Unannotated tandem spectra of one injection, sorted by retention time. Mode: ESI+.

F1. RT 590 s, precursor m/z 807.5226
807.523 999
413.267 576
414.269 311
497.307 259
301.089 208
373.111 144
385.183 126
498.310 122
789.513 115
805.507 114
569.328 110
672.405 101
185.041 101
181.049 95
570.335 84
469.278 68
415.274 68
790.520 62
377.265 61
457.205 55
761.490 54
227.050 52

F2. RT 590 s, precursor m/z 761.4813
761.480 999
533.271 107
469.279 85
285.243 80
561.449 43
467.262 36
477.242 34
477.284 26
253.185 25
535.287 25
759.484 25
317.213 24
580.466 23
578.451 23
478.248 21
534.277 19
579.449 18
286.244 17
351.248 17
562.453 17
560.436 17
179.142 17

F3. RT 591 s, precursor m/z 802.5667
413.267 999
414.268 271
313.274 186
589.481 109
467.371 83
590.487 70
259.206 68
314.277 51
333.244 49
799.457 48
761.477 47
301.140 46
762.483 43
415.270 41
468.378 36
763.488 34
497.308 34
159.116 34
507.401 32
800.461 29
229.142 29
105.068 28

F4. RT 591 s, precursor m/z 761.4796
761.480 999
285.241 149
469.273 126
533.266 77
470.277 66
477.250 66
163.115 50
286.246 46
351.250 44
313.279 43
534.267 38
185.041 36
478.255 35
109.103 29
562.448 29
275.206 29

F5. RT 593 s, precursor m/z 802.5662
413.267 999
313.274 270
414.269 259
589.483 139
507.403 102
259.206 67
590.484 65
314.277 56
467.371 44
333.243 41
802.569 38
497.304 33
241.197 33
789.510 30
415.274 29
275.200 29
587.470 23
301.140 22
131.082 22
591.492 21
569.328 21
762.488 21

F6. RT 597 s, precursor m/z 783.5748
393.299 999
413.267 434
394.301 209
414.270 125
301.141 38
395.303 33

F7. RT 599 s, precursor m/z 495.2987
495.299 999
414.267 384
413.267 151
415.269 131
493.310 74
489.807 47
493.274 35

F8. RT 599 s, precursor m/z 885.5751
495.300 999
496.302 330
413.266 233
414.268 99
885.570 68
497.304 54
301.140 37

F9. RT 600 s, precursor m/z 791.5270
791.526 999
497.307 392
285.243 183
789.512 149
498.312 122
535.289 116
313.274 116
590.477 63
614.492 61
491.262 61
559.435 57
536.297 56
339.293 55
229.141 53
121.099 52
613.489 51
337.269 48
479.379 48
577.445 47
641.384 43
286.245 39
592.493 38

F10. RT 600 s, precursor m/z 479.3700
479.371 999
413.266 178
413.330 75
435.385 70
405.334 63
414.266 60
312.298 50

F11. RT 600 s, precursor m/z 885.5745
495.300 999
413.268 481
496.300 297
414.269 135
301.134 74
415.266 66
885.573 48
514.300 42
513.312 42
493.373 40
497.309 39
497.357 38
882.577 36

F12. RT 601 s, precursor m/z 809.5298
807.523 999
414.271 655
415.271 464
413.263 421
809.531 334
761.483 280
681.419 201
762.483 149
721.448 137
497.307 135
416.272 131
302.140 119
301.144 96
722.452 85
682.422 79
583.337 74
679.435 69
373.111 59
789.512 59
301.087 59
313.276 56
806.494 55

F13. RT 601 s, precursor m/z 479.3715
479.370 999
413.264 112
414.270 77
418.236 63

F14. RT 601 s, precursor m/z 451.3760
413.266 999
451.374 452
414.269 204
301.144 49
189.016 42

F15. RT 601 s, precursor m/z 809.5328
807.525 999
809.530 299
414.270 271
413.267 265
415.272 230
497.311 186
681.418 155
761.486 135
569.327 72
721.451 65
498.309 62
722.449 62
301.090 60
313.276 60
762.485 60
416.275 58
185.045 57
806.504 50
682.419 42
789.508 42
181.048 33
315.104 33

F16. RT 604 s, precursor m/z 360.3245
360.323 999
359.240 45
360.241 45
359.149 39

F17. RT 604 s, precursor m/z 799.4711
413.267 999
763.495 485
799.473 419
764.502 231
313.272 201
285.241 148
301.140 105
414.273 103
797.454 89
589.483 79
535.287 62
761.472 59
765.503 59
149.021 49
469.278 43
479.265 41
499.331 35
286.246 30
605.470 30
171.009 29
289.138 28
467.375 28

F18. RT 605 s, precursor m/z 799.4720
413.266 999
799.470 418
763.496 411
764.496 202
313.274 136
414.270 96
285.241 84
301.140 77
797.456 74
589.479 71
761.482 64
535.287 55
290.138 46
765.500 44
588.475 42
314.276 40
333.251 39
762.482 39
499.342 39
286.247 38
561.449 38
349.233 35

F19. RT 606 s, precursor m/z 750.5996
413.266 999
414.268 407
301.143 164
589.482 106
415.271 87
313.273 76
189.016 74
259.203 64
413.335 53
302.145 48
590.486 45
733.531 36
521.410 35
748.602 33
410.472 32
361.327 31
260.207 31
303.148 24

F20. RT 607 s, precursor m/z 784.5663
393.297 999
413.266 455
394.299 232
414.268 194
313.276 123
415.266 123
587.466 121
681.415 97
605.473 96
395.297 92
588.469 92
653.387 92
682.414 75
413.323 70
393.353 59
301.139 57
497.314 57
589.475 55
239.234 52
259.210 52
276.206 42
349.238 41

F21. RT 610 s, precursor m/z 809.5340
807.524 999
761.481 356
809.535 313
497.308 301
681.423 195
414.271 182
721.450 182
201.040 158
415.272 148
498.314 135
789.519 127
413.263 120
569.331 109
682.420 102
680.438 100
333.203 96
570.332 94
313.276 87
722.457 75
243.088 66
762.481 65
159.115 64

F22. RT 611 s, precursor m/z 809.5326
807.521 999
809.532 324
414.270 285
497.309 246
415.271 224
413.267 215
789.521 193
721.445 166
681.418 161
313.276 154
185.041 153
679.423 152
805.509 133
707.429 130
569.334 129
762.483 117
761.479 115
775.491 111
385.185 92
722.459 90
498.312 87
113.019 85

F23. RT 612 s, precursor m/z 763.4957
763.498 999
587.462 292
313.273 184
761.491 171
275.201 156
427.280 127
393.298 118
605.471 108
469.270 101
428.293 95
257.193 92
133.103 85
535.287 71
536.297 70
253.173 68
259.204 64
173.043 64
588.473 62
285.246 61
317.205 59
479.265 48
585.443 48

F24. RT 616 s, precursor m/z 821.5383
821.538 999
413.265 164
428.287 140
565.298 129
427.281 115
414.274 103
818.540 72
301.145 67
512.334 60
314.278 55
627.406 54
313.272 51
566.305 50
145.098 45
789.501 40
388.135 40
429.236 35
589.445 34

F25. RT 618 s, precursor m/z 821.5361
821.536 999
313.275 79
314.275 65
735.463 65
413.264 62
415.269 60
428.280 53
374.187 52
789.521 52
511.319 49
509.302 46
467.378 44
275.202 42
468.370 34
427.283 33
147.126 32
819.519 32
509.268 31
803.535 31

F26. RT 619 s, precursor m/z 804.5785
413.267 999
414.268 237
313.275 136
507.407 102
479.373 99
497.309 86
301.139 77
261.220 71
591.496 66
314.281 63
569.333 62
721.453 61
285.241 58
243.210 55
163.146 47
804.585 45
467.381 41
589.476 41
147.081 40
468.376 38
681.413 37
259.203 36

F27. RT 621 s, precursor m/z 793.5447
793.544 999
791.527 377
790.519 262
497.307 246
789.512 222
537.300 208
309.240 149
317.209 117
285.244 85
185.043 83
476.335 76
498.313 75
239.244 73
499.324 73
493.283 71
613.479 65
261.226 61
593.499 58
277.219 58
479.370 53
243.203 52
134.105 50

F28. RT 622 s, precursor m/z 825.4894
825.484 999
789.511 639
790.511 614
822.547 140
791.521 138
533.268 114
314.274 105
821.543 92
313.276 79
823.499 76
467.374 73
772.509 70
373.186 66
713.476 63
477.236 60
315.198 53
497.299 51
630.484 48
792.524 46
565.276 45
249.140 43
823.559 43

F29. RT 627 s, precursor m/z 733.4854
733.483 999
455.261 313
519.293 206
271.227 130
313.276 95
413.262 81
243.080 75
272.231 65
550.462 61
285.244 58
502.192 57
261.213 54
730.519 54

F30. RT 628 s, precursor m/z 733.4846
733.486 999
455.260 360
519.288 205
520.294 93
271.229 92
456.264 88
272.228 82
335.262 62
457.265 60
433.284 55
731.443 43
243.092 40

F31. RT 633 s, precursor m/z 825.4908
825.490 999
789.514 981
790.517 593
313.276 174
533.272 142
791.519 126
314.278 68
477.248 61
587.463 56
497.311 55
588.468 51
534.276 47
315.194 44
792.522 41
275.200 37
349.237 37
289.140 36
315.278 36
822.525 33
287.141 29
317.205 26
498.315 25

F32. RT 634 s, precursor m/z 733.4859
733.486 999
469.283 204
505.276 145
519.300 104
320.254 92
455.263 79
230.213 66
506.284 66
286.245 62
125.024 58
203.053 58
731.385 55

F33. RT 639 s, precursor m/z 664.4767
436.267 999
664.476 236
437.270 227
438.272 61
418.257 45
353.228 43
293.211 31
662.448 30

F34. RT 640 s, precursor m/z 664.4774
436.268 999
437.271 233
664.477 232
438.276 57
418.263 49
353.231 22
335.220 20

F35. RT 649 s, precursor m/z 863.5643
863.562 999
797.518 273
798.521 206
860.617 164
859.613 95
173.132 94
519.298 79
327.229 70
520.294 69
861.579 69
441.297 66
255.217 65
328.244 64
174.135 60
587.459 52
820.505 51
774.491 48

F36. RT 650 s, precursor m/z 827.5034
791.528 999
827.504 953
792.531 645
789.511 464
313.275 317
825.498 247
314.277 218
793.535 180
535.287 172
790.517 126
533.273 107
507.402 95
253.218 87
479.277 86
589.485 82
608.485 81
497.308 77
171.099 69
536.292 69
590.488 65
545.377 61
823.535 61

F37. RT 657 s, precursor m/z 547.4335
547.432 999
319.226 165
545.415 101
320.232 81
475.302 74
265.103 67
254.101 49
149.133 47
307.099 43
109.101 43
544.322 43

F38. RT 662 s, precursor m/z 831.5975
831.595 999
579.352 200
829.537 78
580.350 76
747.508 64
296.265 60
773.512 60
828.520 56
792.555 53
829.610 50
791.539 49
828.641 49
253.220 46
581.370 45
827.646 45
748.491 42
295.259 40

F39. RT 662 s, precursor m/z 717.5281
717.529 999
491.297 300
492.303 128
493.301 81
715.556 60

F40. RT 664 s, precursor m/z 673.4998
673.501 999
447.271 426
172.095 73
671.496 72
654.500 63
448.271 60
449.273 58

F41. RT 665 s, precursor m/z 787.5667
787.568 999
535.326 396
536.323 193
295.265 70
535.253 69
387.237 66
360.206 64
784.606 64
335.262 57
296.268 54
254.095 44

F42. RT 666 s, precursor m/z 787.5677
787.566 999
535.324 318
536.326 128
783.621 51
784.607 34
537.336 32
335.260 31
231.195 30
785.593 30
313.274 29
296.262 27
135.116 24

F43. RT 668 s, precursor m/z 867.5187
799.530 999
800.535 387
521.306 227
801.542 186
299.069 123
821.511 94
523.320 80
522.310 69
799.642 62
519.300 60
799.383 54

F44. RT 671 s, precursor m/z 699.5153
699.515 999
447.270 519
448.275 161
697.486 43
449.276 29
272.197 23
254.100 17

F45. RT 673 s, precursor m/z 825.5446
825.544 999
547.323 238
519.295 133
548.321 99
821.524 85
363.291 82
165.116 61
313.275 60
364.292 54
336.266 46
201.078 40
520.287 40
119.089 39
243.084 38
296.264 38

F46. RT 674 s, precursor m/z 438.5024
438.502 999
214.254 104

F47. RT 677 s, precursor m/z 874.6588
255.232 999
874.661 412
233.190 152
212.119 151
256.237 138
217.105 73
277.221 68
257.237 67
686.435 50
133.082 49
121.063 48
213.105 45

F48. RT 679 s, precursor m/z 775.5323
775.532 999
773.517 347
111.093 106
492.300 78
615.501 69
243.085 68
277.221 67
491.301 64
109.073 60
497.304 60
519.293 51
495.288 49
285.250 48
331.291 46
311.260 45
772.575 45

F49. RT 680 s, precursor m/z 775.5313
775.529 999
773.515 320
495.292 103
519.285 80
110.070 75
149.136 53
491.303 51
243.084 46
111.090 37

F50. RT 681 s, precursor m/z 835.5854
835.586 999
255.231 137
831.632 93
833.579 62
832.635 53
256.237 52
173.107 29

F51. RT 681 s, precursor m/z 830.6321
255.232 999
830.634 521
256.235 191
165.112 138
233.191 121
148.086 96
166.096 81
277.216 69
121.064 65
579.357 64
278.220 56
826.557 54
747.494 47
761.512 47
257.237 46
762.532 43

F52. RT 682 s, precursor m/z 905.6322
905.632 999
281.248 381
282.252 174
902.688 114
901.681 93
175.150 78
773.513 71
283.253 68
902.602 66
278.229 55

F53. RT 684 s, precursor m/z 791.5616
791.564 999
723.497 190
615.494 146
724.509 100
337.272 97
256.234 87
789.532 79
616.503 76
335.261 72
255.231 71
245.227 65
725.509 58
787.548 57
513.295 55
130.098 45
788.614 42
535.325 37
788.533 33

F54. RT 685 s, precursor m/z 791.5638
791.564 999
255.233 161
256.232 87
789.553 86
615.497 59
130.101 57
337.273 48
616.505 47
724.540 47
788.609 46
787.605 44
788.570 38
723.497 35
335.259 29
535.319 28
173.135 27
789.606 26
125.105 25
147.119 24

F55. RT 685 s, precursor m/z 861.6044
861.606 999
282.253 170
281.249 139
857.653 116
858.651 105
723.504 55
278.227 43
257.224 40

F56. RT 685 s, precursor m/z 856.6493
281.247 999
856.649 738
282.251 338
233.191 109
283.250 93
277.216 82
121.065 74
165.091 74
147.079 73
817.542 67
234.195 49
799.545 47
853.525 47

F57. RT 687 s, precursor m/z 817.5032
749.514 999
750.519 486
751.526 119
469.277 75
521.303 61
815.546 56
470.278 55
749.609 45
772.503 39
771.504 39
813.627 37
281.247 36
337.273 31
752.525 31
522.307 30
335.260 29

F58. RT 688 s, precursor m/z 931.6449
931.647 999
307.263 239
269.243 109
928.693 96
927.700 85
308.267 82
926.694 59
929.696 49

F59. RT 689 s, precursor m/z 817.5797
817.579 999
749.517 616
750.522 216
751.518 159
281.247 115
814.640 94
752.525 74
521.309 71
282.251 64
771.495 60
259.083 44
285.237 43
469.279 39
815.568 30
281.059 30
299.063 27
509.269 25
591.260 24
233.189 22
522.315 21
470.276 20

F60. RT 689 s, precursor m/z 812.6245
281.248 999
749.516 428
812.622 422
233.190 200
282.252 185
277.216 146
234.195 67
149.100 54
307.265 50
750.525 50
469.278 46
237.222 46
165.091 42
209.115 42
147.089 42
133.081 40

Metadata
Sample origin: Cyanobacteria
Mass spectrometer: maXis
Study: Cyanobacteria Plate 32 33 34
